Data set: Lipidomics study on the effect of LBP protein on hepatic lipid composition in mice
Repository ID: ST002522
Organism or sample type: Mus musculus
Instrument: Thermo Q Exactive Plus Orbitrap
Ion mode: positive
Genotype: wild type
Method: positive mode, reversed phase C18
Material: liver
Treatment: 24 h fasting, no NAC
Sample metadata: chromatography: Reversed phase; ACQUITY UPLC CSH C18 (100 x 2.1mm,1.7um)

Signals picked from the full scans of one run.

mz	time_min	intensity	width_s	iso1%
946.7840	16.79	4.0e6	14	-
1036.9269	16.79	3.6e6	5	86
231.7004	16.80	1.5e7	4	-
964.8303	16.80	1.2e7	5	74
1123.9648	16.80	3.1e6	10	-
301.2312	16.82	6.4e6	10	-
219.4540	16.84	1.6e7	7	-
1761.5788	16.84	1.5e7	8	-
1764.5919	16.84	5.9e6	6	-
861.7765	16.84	5.1e6	7	-
946.8760	16.86	1.5e7	17	84
212.6927	16.86	1.0e7	5	-
212.6991	16.86	7.0e6	5	-
212.9435	16.86	6.9e6	4	-
629.5500	16.86	6.8e6	10	-
1683.5344	16.86	6.8e6	4	111
212.9495	16.86	4.0e6	6	-
876.3202	16.86	3.0e6	8	-
301.2224	16.87	9.7e6	9	-
987.9117	16.87	9.2e6	16	-
232.2037	16.87	7.2e6	12	-
631.5645	16.87	4.9e6	5	-
232.4548	16.87	4.6e6	11	-
232.2112	16.87	4.5e6	10	-
902.3153	16.87	2.6e6	7	-
575.5024	16.89	1.8e7	6	-
605.5470	16.89	1.7e7	8	40
225.7072	16.89	1.7e7	9	22
579.5331	16.89	1.2e7	4	38
225.9579	16.89	1.1e7	7	-
1787.5991	16.89	2.9e6	12	-
735.7213	16.91	1.4e7	4	71
804.7799	16.91	7.7e6	6	60
908.7729	16.91	6.8e6	14	-
787.7543	16.91	2.8e6	6	-
313.2726	16.91	2.1e6	22	-
986.9090	16.93	1.4e7	16	-
972.8926	16.93	1.3e7	16	57
884.8040	16.93	1.3e7	5	-
885.8082	16.93	1.2e7	3	-
